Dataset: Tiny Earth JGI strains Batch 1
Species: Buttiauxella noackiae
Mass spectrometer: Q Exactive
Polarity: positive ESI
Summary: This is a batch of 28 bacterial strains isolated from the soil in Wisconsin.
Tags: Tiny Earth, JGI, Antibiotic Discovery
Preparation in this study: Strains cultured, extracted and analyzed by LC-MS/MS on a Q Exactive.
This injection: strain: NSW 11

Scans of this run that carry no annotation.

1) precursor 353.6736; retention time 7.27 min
56.0516 9
61.0128 3
70.0674 100
71.0708 4
72.0831 19
73.0491 4
84.0469 7
84.0833 20
86.0989 26
91.0599 4
98.9780 4
101.0737 4
104.0556 10
110.0742 9
116.0736 12
120.0838 9
129.1054 15
136.0789 6
147.0798 5
183.1535 6
211.1490 6
217.1231 5
217.1384 5
229.1598 16
244.1346 18
244.1708 6
245.1186 10
261.1292 4

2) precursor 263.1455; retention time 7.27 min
56.0516 11
70.0674 100
72.0831 28
84.0469 7
84.0833 18
86.0990 38
104.0556 21
107.0519 5
110.0742 8
116.0736 19
118.0892 8
120.0838 14
129.1054 17
136.0789 23
143.1213 5
147.0798 7
181.1013 10
183.1535 6
211.1490 11
217.1233 9
217.1386 9
229.1599 30
244.1347 34
244.1709 12
245.1189 18
245.1345 10
261.1292 9
263.1449 7

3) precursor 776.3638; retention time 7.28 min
70.0675 100
71.0709 4
72.0832 8
84.0834 9
86.0990 13
101.0738 4
110.0743 6
120.0839 4
129.1055 10
136.0791 8
169.1377 4
183.1537 19
197.1332 5
199.1125 4
203.1075 10
211.1492 13
215.1441 5
217.1235 14
217.1388 6
226.1239 6
244.1349 9
244.1712 11
294.1880 4
312.1989 13
318.1733 5
411.1969 5
428.2237 12
528.3159 6

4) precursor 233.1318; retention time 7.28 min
56.0514 4
70.0673 84
71.0706 3
72.0829 12
84.0831 6
86.0988 37
98.0625 6
104.0554 9
114.0940 6
116.0733 8
118.0890 3
120.0835 6
129.1051 5
136.0786 7
138.1307 7
155.1575 5
181.1010 4
183.1532 17
197.1327 4
211.1485 100
212.1521 10
229.1593 8

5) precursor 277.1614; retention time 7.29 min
56.0516 9
70.0675 100
72.0831 26
73.0491 4
84.0469 7
84.0833 17
86.0990 36
104.0556 19
107.0520 5
110.0742 8
116.0736 19
118.0893 6
120.0838 15
129.1054 17
136.0789 19
143.1213 5
147.0798 7
183.1536 6
211.1490 10
217.1233 9
217.1385 9
229.1599 29
244.1347 30
244.1709 10
245.1187 16
245.1344 9
261.1292 10
263.1450 6

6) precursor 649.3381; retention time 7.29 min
70.0675 100
71.0709 4
72.0832 8
84.0470 5
84.0834 13
86.0990 15
101.0738 5
104.0557 4
110.0742 9
120.0839 7
129.1055 13
136.0791 8
147.0800 6
169.1377 4
183.1537 17
197.1333 5
199.1125 4
203.1075 9
211.1492 13
217.1235 10
217.1389 5
226.1239 7
229.1601 5
244.1349 17
244.1711 8
245.1190 6
312.1989 8
428.2238 8

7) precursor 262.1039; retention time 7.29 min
56.0516 10
70.0675 100
72.0831 27
73.0491 5
84.0469 7
84.0833 18
86.0990 39
104.0556 21
110.0741 8
116.0736 22
118.0893 9
120.0838 17
129.1054 17
136.0789 20
143.1213 6
147.0798 8
149.0268 5
181.1014 13
183.1535 7
211.1490 10
217.1232 9
217.1385 9
229.1599 32
230.1187 5
244.1347 35
244.1709 12
245.1187 19
245.1346 11

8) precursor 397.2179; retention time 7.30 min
56.0516 4
70.0674 100
71.0708 4
72.0831 18
73.0491 5
84.0469 6
84.0833 18
86.0989 23
91.0599 5
101.0736 4
104.0556 5
110.0741 10
116.0735 11
120.0838 8
129.1053 15
136.0789 6
147.0798 6
183.1535 7
211.1489 6
217.1233 6
217.1386 5
229.1598 18
233.1336 5
244.1346 18
244.1708 5
245.1187 12
261.1292 7
376.1951 4

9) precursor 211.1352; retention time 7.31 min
70.0675 100
71.0708 4
72.0832 12
84.0833 5
86.0990 53
87.1024 3
98.0628 9
98.9781 22
104.0557 7
104.9951 3
114.0943 9
116.0736 9
116.9889 6
120.0839 9
129.1055 5
130.0683 3
132.9615 6
136.0789 6
138.1310 11
147.0798 3
149.0269 7
154.0773 4
155.1579 9
181.1015 14
183.0961 27
183.1536 35
184.1571 3
197.1332 14

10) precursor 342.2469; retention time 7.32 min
56.0516 8
70.0675 100
71.0708 4
72.0831 23
73.0491 4
84.0469 7
84.0833 20
86.0990 30
98.9781 4
104.0556 11
110.0742 9
116.0736 15
118.0893 4
120.0838 10
129.1054 17
136.0789 7
147.0799 7
183.1535 8
211.1491 8
217.1233 7
217.1386 8
229.1599 30
230.1187 4
244.1347 25
244.1709 9
245.1187 17
245.1350 5
261.1293 7

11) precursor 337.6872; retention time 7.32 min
56.0516 7
70.0674 100
71.0708 4
72.0831 21
73.0491 3
84.0469 6
84.0833 19
86.0989 27
98.9780 4
104.0556 11
110.0741 8
115.0895 3
116.0736 13
118.0892 4
120.0838 9
129.1053 15
136.0789 6
147.0798 6
183.1535 7
211.1489 7
217.1232 5
217.1385 6
229.1598 23
244.1346 19
244.1709 6
245.1187 13
245.1347 4
261.1292 6

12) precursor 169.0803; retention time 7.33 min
57.0719 5
69.0721 6
70.0673 95
72.0830 19
84.0831 6
86.0988 74
93.0390 4
98.0626 7
98.9779 100
104.0554 12
114.0941 4
116.0733 13
116.9887 33
118.0890 5
120.0836 13
129.1051 5
130.0680 4
132.9612 12
136.0786 6
138.1307 5
143.1210 5
149.0266 27
150.9721 4
155.1212 6
155.1575 5
158.9999 6
163.0217 4
169.0797 6

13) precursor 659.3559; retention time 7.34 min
70.0675 100
72.0832 9
84.0833 12
86.0990 17
101.0737 6
110.0742 8
120.0839 8
129.1055 15
136.0790 9
147.0800 8
169.1376 5
183.1537 17
197.1332 6
203.1075 11
211.1491 15
217.1235 12
217.1388 9
226.1239 9
226.1602 6
227.1080 5
229.1600 7
244.1349 34
244.1711 14
245.1190 9
245.1359 5
312.1989 11
341.1898 5
428.2237 12

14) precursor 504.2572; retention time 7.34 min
70.0674 100
71.0708 4
72.0831 15
84.0469 5
84.0833 15
86.0989 19
101.0737 5
104.0556 4
110.0741 12
116.0735 7
120.0838 7
129.1054 14
136.0789 9
147.0798 5
169.1375 4
183.1535 11
197.1330 3
203.1073 5
211.1489 9
217.1232 6
217.1385 4
229.1598 17
233.1337 8
244.1347 20
244.1708 7
245.1187 15
261.1292 7
428.2231 4

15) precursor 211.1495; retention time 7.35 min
70.0675 43
71.0708 2
72.0832 6
84.0469 2
84.0833 3
86.0990 23
98.0628 4
98.9781 7
104.0557 4
114.0943 3
116.0736 6
116.9889 2
118.0893 2
120.0839 6
129.1054 3
130.0683 2
132.9615 2
136.0790 2
138.1310 4
143.1213 2
147.0799 2
149.0270 2
155.1579 4
181.1015 3
183.0961 8
183.1536 14
197.1332 4
211.1490 100

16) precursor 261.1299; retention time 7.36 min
56.0515 5
70.0674 100
72.0831 27
73.0491 5
84.0469 7
84.0833 17
86.0989 36
104.0556 13
110.0741 7
116.0735 22
118.0892 8
120.0838 19
129.1053 15
136.0789 13
143.1212 7
147.0798 9
149.0268 5
181.1013 11
183.1535 7
211.1489 10
217.1232 6
217.1385 9
229.1598 34
244.1346 33
244.1708 9
245.1186 15
245.1344 11
261.1292 8

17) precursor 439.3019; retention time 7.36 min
70.0674 100
71.0708 4
72.0831 18
84.0469 6
84.0833 19
86.0989 22
101.0737 4
104.0556 4
110.0741 11
115.0895 4
116.0736 10
120.0838 7
129.1054 14
136.0789 7
147.0798 7
169.1375 3
183.1535 9
211.1489 8
217.1233 5
229.1598 21
233.1337 5
244.1346 21
244.1708 5
245.1188 15
261.1292 5
286.1823 3
376.1950 5
428.2230 4

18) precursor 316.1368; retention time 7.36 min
56.0515 6
70.0674 100
71.0707 4
72.0831 24
84.0469 7
84.0832 20
86.0989 31
98.9780 5
104.0556 9
110.0741 8
116.0735 17
118.0892 5
120.0837 10
129.1053 15
136.0788 7
147.0798 8
167.0854 5
183.1535 7
197.1330 4
211.1489 8
217.1231 4
217.1384 7
229.1598 28
244.1346 25
244.1707 8
245.1186 13
245.1346 5
261.1291 4

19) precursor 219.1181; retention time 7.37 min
70.0673 68
72.0829 8
84.0831 4
86.0987 34
98.0625 6
98.9778 5
104.0554 3
114.0940 5
116.0733 6
120.0835 6
129.1051 3
136.0786 3
138.1307 7
155.1575 5
181.1010 4
183.0956 7
183.1531 16
197.1326 5
211.1484 100
212.1520 12

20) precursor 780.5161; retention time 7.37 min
70.0675 100
72.0832 8
84.0833 9
86.0990 13
110.0742 6
129.1055 12
136.0790 9
183.1537 18
197.1332 7
203.1075 17
211.1491 14
215.1441 5
217.1234 17
217.1387 6
226.1239 8
226.1603 5
229.1601 6
230.1190 5
244.1349 12
244.1712 15
294.1880 5
312.1990 21
318.1732 8
331.1689 5
411.1968 11
428.2238 23
528.3160 11
730.3753 7

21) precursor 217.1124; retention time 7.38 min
70.0673 75
71.0706 3
72.0829 9
84.0831 5
86.0988 37
98.0626 7
98.9779 7
104.0554 4
114.0940 5
116.0733 6
120.0836 5
129.1051 3
138.1307 7
155.1576 6
181.1010 5
183.0957 4
183.1532 18
197.1327 5
211.1485 100
212.1521 11

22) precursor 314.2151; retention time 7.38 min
56.0516 6
70.0674 100
72.0831 24
84.0469 7
84.0833 21
86.0989 32
98.9780 5
104.0556 9
110.0741 9
116.0735 19
118.0892 5
120.0838 11
129.1053 17
130.0681 4
136.0788 7
147.0798 8
167.0854 6
183.1535 8
197.1330 5
211.1489 8
217.1232 5
217.1385 8
229.1598 30
244.1346 28
244.1707 8
245.1187 15
245.1347 6
286.1825 5

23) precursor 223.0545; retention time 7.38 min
70.0674 68
72.0830 8
84.0832 4
86.0989 35
98.0626 6
98.9780 4
104.0555 4
114.0941 5
116.0735 6
120.0837 5
136.0788 3
138.1308 6
155.1577 5
181.1012 4
183.1533 16
197.1329 5
211.1487 100
212.1523 12

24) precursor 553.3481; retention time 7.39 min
70.0675 100
71.0708 4
72.0831 12
84.0833 18
86.0990 16
104.0556 4
110.0742 8
116.0736 5
120.0838 9
129.1054 14
136.0789 11
147.0799 4
169.1375 4
183.1536 11
197.1331 4
203.1074 5
211.1490 9
217.1234 5
217.1387 5
229.1599 15
230.1188 4
233.1338 6
244.1347 17
244.1710 8
245.1189 18
261.1292 5
286.1825 5
428.2234 6

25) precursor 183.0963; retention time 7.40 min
69.0720 4
70.0672 100
71.0706 4
72.0829 16
84.0831 7
86.0987 64
98.0625 8
98.9778 71
104.0553 6
114.0940 5
116.0732 11
116.9886 20
118.0889 4
120.0835 9
129.1051 4
130.0679 4
132.9611 10
136.0785 4
138.1306 7
149.0265 13
155.1211 5
155.1574 7
158.9997 4
163.0215 4
169.0796 5
173.0844 4
181.1009 13
183.0956 13

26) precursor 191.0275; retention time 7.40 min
70.0673 100
71.0706 4
72.0829 14
84.0467 3
84.0831 6
86.0988 61
87.1021 3
98.0625 8
98.9778 43
104.0554 5
114.0940 6
116.0733 11
116.9886 13
118.0890 4
120.0835 8
129.1051 4
130.0679 3
132.9612 8
136.0786 3
138.1307 8
149.0265 8
155.1211 3
155.1575 7
169.0797 4
181.1010 9
183.0956 9
183.1531 27

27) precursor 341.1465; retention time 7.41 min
56.0515 6
70.0674 100
71.0707 4
72.0831 23
84.0469 7
84.0832 20
86.0989 30
98.9780 4
104.0556 8
110.0741 9
116.0735 16
118.0892 4
120.0837 9
129.1053 17
136.0788 5
147.0798 7
167.0853 6
183.1535 7
197.1330 4
211.1488 8
217.1232 4
217.1384 7
229.1597 27
244.1346 23
244.1708 8
245.1186 13
245.1349 4
286.1824 5

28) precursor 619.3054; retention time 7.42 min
70.0675 100
71.0708 4
72.0831 9
84.0833 15
86.0990 14
104.0556 4
110.0742 7
120.0838 8
129.1054 12
136.0789 11
147.0799 5
169.1375 4
183.1535 13
197.1331 4
203.1074 6
211.1491 10
217.1232 5
217.1386 5
226.1238 6
229.1599 11
230.1188 4
233.1338 3
244.1347 18
244.1709 6
245.1187 15
286.1825 4
312.1987 4
428.2234 7

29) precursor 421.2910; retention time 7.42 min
56.0515 4
70.0674 100
71.0707 4
72.0831 18
84.0469 6
84.0832 20
86.0989 22
101.0736 4
104.0556 5
110.0741 10
116.0735 10
120.0837 8
129.1053 15
136.0788 6
147.0798 6
167.0853 4
169.1374 4
183.1534 8
197.1330 4
203.1072 3
211.1489 7
217.1232 3
217.1385 3
229.1597 19
244.1345 18
244.1708 6
245.1186 12
286.1823 3

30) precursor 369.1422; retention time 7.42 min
56.0515 5
70.0674 100
71.0707 4
72.0831 20
73.0491 5
84.0469 6
84.0833 21
86.0989 27
91.0599 5
104.0556 7
110.0741 9
116.0735 15
118.0892 4
120.0837 9
129.1053 17
136.0788 6
147.0798 8
167.0854 6
183.1535 8
211.1489 9
217.1384 7
229.1598 26
230.1186 4
244.1346 24
244.1708 8
245.1186 16
245.1350 5
286.1823 6

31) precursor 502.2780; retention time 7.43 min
70.0675 100
71.0708 4
72.0831 16
84.0469 5
84.0833 16
86.0990 20
101.0737 4
104.0556 4
110.0742 13
116.0736 9
120.0838 8
129.1054 15
136.0789 8
147.0799 5
169.1375 4
183.1535 11
197.1331 4
203.1073 5
211.1490 10
217.1233 5
217.1387 5
229.1599 22
230.1188 4
244.1347 19
244.1709 8
245.1187 14
286.1824 5
428.2233 6

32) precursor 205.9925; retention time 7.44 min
70.0673 100
71.0706 4
72.0829 13
84.0831 6
86.0987 53
98.0625 9
98.9778 14
104.0554 5
114.0940 7
116.0733 9
116.9886 5
118.0889 4
120.0835 7
129.1051 4
132.9611 4
136.0786 4
138.1306 10
149.0265 6
154.0768 3
155.1211 4
155.1575 8
167.0850 3
181.1009 11
183.0956 10
183.1530 30
197.1326 10

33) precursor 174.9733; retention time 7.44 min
57.0719 4
69.0721 4
70.0673 100
71.0707 4
72.0830 15
84.0467 4
84.0831 6
86.0988 63
87.1021 3
91.0567 3
98.0626 8
98.9779 81
101.0109 3
104.0554 6
114.0940 4
116.0733 11
116.9886 21
118.0890 4
120.0835 8
129.1051 4
132.9612 9
138.1307 6
149.0266 21
150.9721 3
155.1212 6
155.1575 6
169.0797 4
173.0845 3

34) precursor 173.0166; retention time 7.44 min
57.0718 4
69.0720 5
70.0673 100
72.0829 18
84.0831 6
86.0987 72
93.0390 4
98.0625 8
98.9778 88
104.0554 7
111.0467 4
114.0940 4
116.0733 12
116.9886 34
118.0889 5
120.0835 9
129.1051 4
132.9611 10
134.9994 5
138.1306 5
149.0265 27
150.9720 4
155.0735 4
155.1211 9
155.1575 6
158.9998 6
163.0216 4
169.0796 5

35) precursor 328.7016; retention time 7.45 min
56.0516 6
70.0674 100
72.0831 25
73.0491 4
84.0469 7
84.0833 21
86.0989 30
98.9781 4
104.0556 9
110.0741 9
116.0736 18
118.0893 6
120.0838 10
129.1054 16
136.0789 5
147.0798 8
167.0854 7
183.1535 7
197.1331 4
211.1490 8
217.1233 4
217.1387 8
229.1599 27
244.1347 26
244.1709 9
245.1188 13
245.1351 5
286.1825 6

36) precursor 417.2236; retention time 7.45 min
56.0515 4
70.0674 100
71.0707 4
72.0830 19
84.0468 6
84.0832 21
86.0989 22
101.0736 4
104.0556 6
110.0741 9
116.0735 13
120.0837 8
129.1053 16
136.0788 6
147.0797 7
167.0853 5
169.1374 4
183.1534 9
197.1330 4
203.1072 4
211.1488 7
217.1232 4
217.1385 5
229.1597 24
244.1346 25
244.1707 8
245.1186 15
286.1823 5

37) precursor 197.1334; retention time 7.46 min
70.0673 100
71.0707 4
72.0830 14
84.0468 3
84.0831 6
86.0988 49
98.0626 7
98.9779 23
104.0555 5
114.0941 6
116.0734 10
116.9887 7
120.0836 7
129.1052 5
132.9612 5
136.0787 3
138.1307 8
149.0266 6
155.1212 4
155.1576 6
181.1011 8
183.0958 6
183.1532 22
197.1327 9

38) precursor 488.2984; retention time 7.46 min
70.0674 100
71.0708 5
72.0831 16
84.0469 6
84.0833 17
86.0990 21
101.0737 4
104.0556 4
110.0742 12
116.0736 9
120.0838 8
129.1054 14
136.0789 8
147.0799 5
169.1375 4
183.1536 9
197.1331 3
203.1074 4
211.1490 7
217.1234 4
217.1387 4
229.1599 17
230.1187 4
244.1347 17
244.1709 5
245.1189 13
286.1823 5
428.2232 4

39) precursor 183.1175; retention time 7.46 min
69.0720 3
70.0672 100
71.0706 4
72.0829 15
84.0467 3
84.0830 7
86.0987 55
98.0625 7
98.9778 58
104.0553 6
114.0939 5
116.0732 11
116.9886 15
118.0889 3
120.0835 8
129.1050 4
132.9611 9
136.0785 3
138.1306 7
147.0793 3
149.0264 9
155.1210 6
155.1574 6
167.0849 3
169.0796 4
173.0845 3
181.1008 10

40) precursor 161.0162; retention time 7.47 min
56.9668 3
57.0719 4
69.0721 4
70.0674 73
71.0707 3
72.0830 14
84.0832 5
86.0989 55
91.0568 4
93.0392 3
95.0881 3
98.0627 5
98.9780 100
101.0110 3
104.0555 5
116.0735 10
116.9888 35
118.0891 3
119.0218 3
120.0837 6
127.1259 4
130.0681 4
132.9613 9
134.9996 4
138.1308 3
149.0267 20
155.1213 9
159.0000 5

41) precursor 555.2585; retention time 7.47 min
70.0674 100
71.0708 4
72.0831 13
84.0833 19
86.0990 16
104.0556 5
110.0742 8
116.0736 6
120.0838 9
129.1054 16
136.0789 11
147.0799 4
169.1375 5
183.1536 13
197.1331 5
203.1073 6
211.1490 11
217.1233 5
217.1386 5
226.1238 5
229.1599 19
230.1187 4
244.1347 22
244.1710 10
245.1187 17
286.1824 7
312.1987 5
428.2234 7

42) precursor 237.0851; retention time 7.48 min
70.0673 96
71.0706 4
72.0829 9
84.0831 6
86.0988 37
98.0625 8
104.0554 3
114.0940 8
116.0733 7
120.0835 5
129.1051 4
138.1307 10
147.0795 3
154.0769 4
155.1575 7
167.0851 3
181.1010 3
183.1531 20
211.1485 100
212.1520 11
229.1592 9

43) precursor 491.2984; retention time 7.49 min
70.0675 100
71.0708 4
72.0831 16
84.0469 5
84.0833 15
86.0990 20
101.0737 4
104.0557 5
110.0742 11
116.0736 9
120.0839 7
129.1055 14
136.0790 9
147.0799 5
169.1376 4
183.1536 12
197.1332 4
203.1075 5
211.1491 11
217.1234 4
217.1387 4
229.1600 24
230.1188 4
244.1348 23
244.1710 7
245.1188 14
286.1825 10
428.2234 6

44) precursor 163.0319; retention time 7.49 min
69.0720 4
70.0672 94
71.0706 4
72.0829 16
84.0466 3
84.0830 7
86.0987 64
91.0566 4
93.0390 3
98.0625 7
98.9778 100
101.0108 5
104.0553 6
111.0466 3
114.0939 4
116.0732 12
116.9885 18
118.0889 3
120.0834 7
127.1257 8
129.1050 4
132.9610 11
138.1306 5
147.0792 3
149.0264 21
155.1210 16
155.1574 5
158.9997 5

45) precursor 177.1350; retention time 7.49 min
69.0720 4
70.0672 100
71.0705 4
72.0828 14
84.0830 6
86.0986 58
87.1020 3
98.0624 7
98.9777 63
104.0553 5
111.0465 3
114.0939 5
116.0732 11
116.9885 13
118.0888 3
120.0834 7
127.1256 7
129.1049 4
132.9610 9
136.0784 3
138.1305 7
149.0264 17
155.1209 15
155.1573 7
167.0848 4
169.0795 4
173.0843 3

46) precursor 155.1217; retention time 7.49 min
69.0720 4
70.0672 57
72.0828 12
84.0830 4
86.0987 44
98.0624 4
98.9777 100
101.0107 4
104.0553 4
116.0732 10
116.9885 24
118.0888 4
120.0834 6
127.1257 7
130.0678 3
132.9610 11
149.0264 20
155.1210 16

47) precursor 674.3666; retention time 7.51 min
70.0675 100
72.0832 11
84.0833 12
86.0990 16
101.0737 5
110.0742 7
120.0839 7
129.1055 12
136.0790 7
147.0799 8
169.1376 8
183.1536 11
197.1332 7
203.1075 9
211.1491 10
217.1233 8
217.1387 8
226.1239 9
226.1602 4
227.1081 5
229.1600 6
244.1349 39
244.1710 11
245.1188 8
245.1364 6
312.1989 8
428.2237 11
528.3158 6

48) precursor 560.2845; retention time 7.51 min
70.0675 100
71.0708 4
72.0831 13
84.0833 20
86.0990 17
104.0557 5
110.0742 7
116.0736 5
120.0838 8
129.1055 15
136.0789 11
147.0799 4
169.1376 6
183.1536 15
197.1331 6
203.1074 7
211.1490 12
217.1233 5
217.1387 6
226.1238 5
229.1600 28
230.1188 5
244.1348 28
244.1710 11
245.1187 18
245.1355 4
286.1825 14
428.2234 7

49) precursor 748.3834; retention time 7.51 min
70.0675 100
71.0708 4
72.0832 9
84.0833 11
86.0990 13
110.0742 5
120.0839 7
129.1055 10
136.0790 8
147.0799 6
147.1163 4
169.1376 6
183.1536 9
197.1332 6
203.1075 10
211.1491 8
217.1234 7
217.1387 8
226.1239 10
226.1603 4
229.1601 5
244.1349 23
244.1711 12
245.1189 5
312.1989 7
331.1687 5
411.1964 4
428.2238 13

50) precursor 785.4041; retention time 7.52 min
70.0675 100
71.0709 4
72.0832 10
84.0834 13
86.0991 13
110.0743 6
115.0897 4
120.0840 5
129.1056 12
136.0791 10
147.1163 4
169.1377 4
183.1537 10
197.1334 6
203.1076 14
211.1493 9
217.1234 9
217.1389 7
226.1239 7
226.1604 5
229.1602 4
244.1350 11
244.1714 14
312.1990 8
331.1690 4
411.1968 6
428.2238 11
528.3158 5

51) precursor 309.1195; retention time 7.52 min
56.0515 6
70.0674 100
71.0707 4
72.0831 23
84.0469 7
84.0833 19
86.0989 28
98.9780 6
104.0556 7
110.0741 7
116.0735 17
120.0837 11
129.1053 15
136.0788 5
147.0798 7
147.1161 4
167.0854 10
169.1375 4
183.1535 7
197.1330 4
211.1489 10
217.1384 7
229.1598 27
244.1346 23
244.1708 12
245.1186 7
245.1350 4
286.1823 11
